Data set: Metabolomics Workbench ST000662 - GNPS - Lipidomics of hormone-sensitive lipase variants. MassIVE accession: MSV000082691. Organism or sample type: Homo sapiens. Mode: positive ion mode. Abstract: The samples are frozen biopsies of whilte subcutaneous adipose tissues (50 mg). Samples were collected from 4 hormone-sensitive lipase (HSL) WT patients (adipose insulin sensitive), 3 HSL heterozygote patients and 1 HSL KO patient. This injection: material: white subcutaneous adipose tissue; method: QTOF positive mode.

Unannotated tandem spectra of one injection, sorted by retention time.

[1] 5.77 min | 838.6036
'184.0734','231'
'342.3092','10'
'578.5323','12'
'651.5345','83'
'652.5369','161'
'653.5425','999'
'780.5559','872'
'806.5573','38'
'806.5815','23'

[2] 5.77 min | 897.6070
'184.0740','258'
'685.5674','16'
'703.5751','999'
'897.6072','235'

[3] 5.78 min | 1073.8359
'184.0736','10'
'198.0898','6'
'520.5070','11'
'693.0114','13'
'703.5754','18'
'722.5494','117'
'723.0449','23'
'725.5652','10'
'814.0778','21'
'865.5265','34'
'993.6273','9'
'1070.4027','13'
'1073.8347','999'

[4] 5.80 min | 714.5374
'125.0008','11'
'184.0739','246'
'573.4891','864'
'706.5388','25'
'714.5312','999'

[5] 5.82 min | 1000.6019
'184.0740','94'
'616.1785','256'
'617.1799','17'
'618.1833','13'
'627.5309','14'
'806.5707','999'
'882.4469','13'
'940.4998','15'
'1000.6007','222'

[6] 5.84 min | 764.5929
'184.0738','313'
'579.5259','37'
'623.5021','44'
'706.5376','999'

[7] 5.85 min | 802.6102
'184.0733','196'
'744.5543','999'
'802.5997','371'

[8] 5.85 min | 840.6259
'184.0736','140'
'651.5377','13'
'655.5562','12'
'782.5697','999'
'840.6143','283'

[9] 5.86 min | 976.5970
'184.0736','76'
'341.3056','42'
'627.5324','171'
'780.1043','11'
'782.5695','999'
'958.6929','12'
'976.5978','332'

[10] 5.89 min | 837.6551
'651.5333','106'
'652.5381','999'
'837.6452','35'

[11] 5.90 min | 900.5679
'184.0730','130'
'601.5176','161'
'603.5336','101'
'627.5330','37'
'628.5408','11'
'706.5380','999'
'732.5604','21'
'783.5768','12'
'882.4390','63'
'882.6351','12'
'883.7740','25'
'900.5712','683'

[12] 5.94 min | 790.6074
'184.0740','178'
'369.3531','20'
'603.5346','33'
'604.5383','32'
'605.5421','165'
'730.2362','14'
'732.5540','999'

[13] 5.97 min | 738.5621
'86.0972','6'
'124.9997','16'
'184.0731','112'
'185.0762','56'
'186.0799','6'
'313.2748','28'
'423.2539','8'
'425.2570','6'
'477.3206','10'
'478.3216','17'
'482.3191','13'
'484.3474','7'
'495.4413','6'
'496.3434','7'
'497.3432','7'
'522.5219','10'
'533.4228','6'
'549.4886','81'
'550.4949','11'
'555.4943','37'
'597.4876','320'
'679.4802','41'
'685.4847','8'
'703.5432','7'
'703.5846','9'
'733.5549','60'
'736.2178','7'
'738.5571','999'

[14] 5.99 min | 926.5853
'184.0729','117'
'653.5472','19'
'732.5550','999'
'926.5840','258'

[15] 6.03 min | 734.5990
'125.0002','26'
'184.0736','999'
'185.0766','350'
'186.0777','156'
'385.2746','19'
'616.1760','124'
'617.1803','24'
'674.2303','17'
'732.2329','53'

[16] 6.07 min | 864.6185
'184.0730','126'
'522.5269','15'
'526.3292','11'
'540.5385','24'
'679.5664','54'
'806.5692','999'
'864.6219','252'

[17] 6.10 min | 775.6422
'86.0967','18'
'125.0005','122'
'166.0614','43'
'183.9975','10'
'184.0729','788'
'184.8559','48'
'184.9635','21'
'185.0729','31'
'185.1746','15'
'337.2762','16'
'388.2871','11'
'478.3252','63'
'496.3377','136'
'502.3215','47'
'520.3381','25'
'575.4926','97'
'590.5197','39'
'591.5409','21'
'603.5306','99'
'634.5246','12'
'717.5923','999'
'757.5726','17'
'758.5681','605'
'759.5815','20'

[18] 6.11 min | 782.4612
'86.0990','44'
'104.1087','12'
'125.0009','100'
'166.0636','20'
'184.0739','999'
'184.8561','88'
'184.9680','27'
'185.0733','49'
'185.1727','17'
'478.3299','23'
'496.3408','68'
'526.3304','34'
'544.3400','14'
'599.5017','27'
'723.4870','11'
'780.0919','175'

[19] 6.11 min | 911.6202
'86.0992','29'
'125.0014','129'
'166.0638','40'
'184.0750','776'
'184.8577','11'
'184.9733','10'
'187.0100','12'
'313.2760','18'
'478.3306','73'
'496.3446','92'
'526.3312','59'
'576.5005','20'
'577.5074','18'
'598.4838','16'
'599.5013','58'
'603.5571','13'
'717.5928','999'
'782.5685','591'
'894.7100','12'
'911.6253','224'

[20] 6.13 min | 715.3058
'184.0733','165'
'185.0722','37'
'337.2716','34'
'573.4826','132'
'574.4931','999'
'698.5037','97'

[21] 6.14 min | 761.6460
'86.0981','22'
'124.9998','45'
'184.0734','999'
'185.0761','590'
'186.0777','473'
'187.0803','78'
'759.1622','107'

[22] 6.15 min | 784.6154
'86.0973','16'
'125.0001','32'
'184.0738','999'
'185.0768','346'
'186.0778','137'
'782.0929','62'

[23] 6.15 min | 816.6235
'184.0737','161'
'631.5583','54'
'756.1697','10'
'758.5710','999'
'816.6232','148'

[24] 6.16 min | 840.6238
'184.0729','151'
'502.3282','25'
'653.5499','37'
'654.5559','57'
'655.5574','337'
'780.5451','26'
'782.5708','999'
'840.6238','126'

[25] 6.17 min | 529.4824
'95.0895','13'
'229.1808','93'
'230.1829','55'
'257.2113','83'
'258.2153','66'
'283.2271','125'
'284.2303','173'
'285.2427','146'
'286.2461','177'
'311.2583','77'
'312.2621','103'
'339.2905','77'
'340.2929','166'
'492.8620','10'
'493.4258','18'
'494.4288','999'
'512.4402','87'

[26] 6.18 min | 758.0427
'86.0989','41'
'104.1084','10'
'125.0005','101'
'166.0629','20'
'184.0734','999'
'184.8556','70'
'184.9697','25'
'185.0731','19'
'478.3280','21'
'496.3390','66'
'502.3284','29'
'520.3380','12'
'575.5024','29'
'756.1661','172'

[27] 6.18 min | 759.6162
'60.0850','10'
'86.0989','40'
'104.1088','12'
'125.0008','94'
'166.0631','18'
'184.0735','999'
'184.8562','73'
'184.9666','38'
'185.0754','341'
'185.8248','14'
'479.3330','12'
'496.3385','27'
'497.3434','47'
'502.3299','13'
'503.3320','21'
'576.5073','27'
'757.1661','180'

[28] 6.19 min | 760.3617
'86.0986','26'
'125.0007','65'
'184.0738','999'
'185.0763','551'
'186.0781','297'
'497.3426','21'
'498.3478','21'
'577.5100','14'
'758.1669','126'

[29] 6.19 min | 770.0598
'125.0022','40'
'146.9844','17'
'184.0740','999'
'185.0779','160'
'186.0793','84'
'337.2693','11'
'478.3251','30'
'497.3481','15'
'502.3298','75'
'503.3312','49'
'504.3320','13'
'575.5018','30'
'577.5135','12'
'579.5329','11'
'597.4892','49'
'598.4849','47'
'629.5493','21'
'721.4758','65'
'722.4808','70'
'758.5683','384'
'759.5738','393'
'760.5754','172'
'760.6249','10'
'768.1116','11'
'768.1603','15'
'770.0596','238'

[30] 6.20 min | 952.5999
'184.0734','102'
'756.1653','10'
'758.5690','999'
'952.5981','230'

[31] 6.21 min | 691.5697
'125.0002','19'
'184.0733','999'
'185.0764','171'
'376.2726','20'
'549.4888','68'
'550.4922','866'
'632.1851','17'
'689.3367','20'

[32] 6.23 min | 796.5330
'162.9554','64'
'184.0736','999'
'338.3053','62'
'361.2744','215'
'502.3317','34'
'523.4699','40'
'575.5012','54'
'611.5337','38'
'613.4656','51'
'736.4633','99'
'737.4529','608'
'761.5870','40'
'784.5860','92'
'785.5896','127'
'786.5914','80'

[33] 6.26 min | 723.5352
'117.0729','25'
'157.0991','23'
'184.0736','59'
'201.1637','25'
'202.1661','21'
'266.2829','65'
'267.2891','37'
'279.2712','26'
'280.2758','27'
'328.2605','24'
'359.2587','688'
'360.2617','999'
'361.2719','21'
'364.2626','460'
'365.2657','390'
'429.3707','47'
'482.2648','39'
'483.2722','83'
'582.4958','448'
'705.5010','76'
'721.2349','59'

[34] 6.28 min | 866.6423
'184.0733','104'
'606.5579','13'
'681.5770','13'
'808.5863','999'
'866.6371','327'

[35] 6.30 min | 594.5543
'59.0631','199'
'59.0834','19'
'123.1128','23'
'135.1191','20'
'137.1303','31'
'165.0935','84'
'185.1603','19'
'235.2372','38'
'253.2411','28'
'253.2621','45'
'262.2502','45'
'275.2001','23'
'285.2386','18'
'349.2334','59'
'518.5045','128'
'527.5010','73'
'541.4827','74'
'545.5005','61'
'559.4403','54'
'559.4907','46'
'559.5140','138'
'577.4335','25'
'577.4449','101'
'577.5032','25'
'577.5184','67'
'579.4537','101'
'579.5324','432'
'594.5581','999'

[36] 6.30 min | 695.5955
'59.0641','104'
'184.0732','9'
'185.0770','8'
'506.4012','6'
'580.5385','135'
'678.4442','6'
'678.5287','15'
'693.3720','17'
'695.5946','999'

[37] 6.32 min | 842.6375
'184.0735','141'
'657.5728','38'
'782.1027','13'
'784.5867','999'
'842.6394','162'

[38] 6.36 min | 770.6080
'184.0733','186'
'185.0760','43'
'186.0775','40'
'328.2929','12'
'341.2951','14'
'579.5386','149'
'580.5384','185'
'581.5415','999'
'587.5444','10'
'601.5203','35'
'627.5263','46'
'628.5300','33'
'629.5349','134'
'711.4821','10'
'727.4665','25'
'727.5042','11'
'735.6162','11'
'753.5557','103'
'768.1432','11'

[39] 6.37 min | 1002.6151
'184.0734','109'
'806.0450','10'
'807.5842','10'
'808.5873','999'
'1002.6158','256'

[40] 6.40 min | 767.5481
'86.0992','24'
'125.0010','64'
'184.0743','999'
'185.0769','371'
'339.2904','42'
'340.2946','43'
'480.3461','31'
'481.3488','30'
'526.3309','58'
'527.3349','87'
'625.5209','75'
'626.5239','829'
'765.1461','127'

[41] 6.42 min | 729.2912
'184.0741','999'
'185.0782','57'
'213.1520','31'
'228.1285','63'
'252.9923','134'
'271.0015','35'
'321.2833','169'
'339.2895','232'
'430.3710','131'
'461.9395','90'
'522.4717','192'
'588.5089','611'

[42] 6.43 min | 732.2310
'86.0984','12'
'125.0002','28'
'184.0737','999'
'185.0762','219'
'714.5981','51'
'730.2897','35'

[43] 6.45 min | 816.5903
'184.0734','182'
'478.3282','5'
'550.3359','5'
'629.5556','6'
'630.5535','6'
'631.5671','409'
'675.5355','15'
'756.5480','6'
'757.5101','10'
'758.5694','164'
'810.6004','6'
'816.5894','999'

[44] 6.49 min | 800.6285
'184.0732','180'
'601.5217','16'
'740.2215','10'
'742.5760','999'
'800.6219','214'

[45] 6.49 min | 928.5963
'184.0731','115'
'734.5707','999'
'928.6010','300'

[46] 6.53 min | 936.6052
'184.0736','133'
'467.3744','10'
'589.4787','18'
'601.5188','22'
'645.4713','21'
'742.5748','999'
'744.5829','14'
'760.5895','28'
'783.6110','10'
'801.6260','12'
'883.7039','22'
'901.7045','13'
'936.6042','285'

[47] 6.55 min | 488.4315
'59.0625','26'
'59.0658','29'
'151.0759','46'
'163.1118','33'
'164.0836','73'
'165.0915','282'
'166.0947','83'
'175.0727','42'
'203.1054','36'
'204.1109','42'
'205.1205','99'
'206.1247','58'
'231.1410','71'
'232.9810','29'
'250.2544','37'
'313.2793','30'
'346.2710','32'
'410.3490','26'
'410.3720','26'
'417.3728','35'
'428.3629','410'
'430.3801','999'
'444.9750','27'
'445.3736','36'
'446.3714','570'
'464.3509','55'
'471.4435','37'
'488.4292','256'

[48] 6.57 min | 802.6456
'184.0735','207'
'603.5314','18'
'617.5587','23'
'743.4960','13'
'743.5805','14'
'744.5911','999'
'785.5934','12'

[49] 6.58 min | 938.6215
'184.0728','121'
'743.5818','24'
'744.5908','999'
'822.5541','10'
'885.7255','13'
'938.6242','272'

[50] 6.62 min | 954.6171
'184.0734','110'
'760.5861','999'
'954.6172','260'

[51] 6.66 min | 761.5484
'86.0987','28'
'125.0004','71'
'166.0625','13'
'184.0737','999'
'185.0761','413'
'496.3408','16'
'497.3431','21'
'505.3492','13'
'578.5228','16'
'759.1794','135'
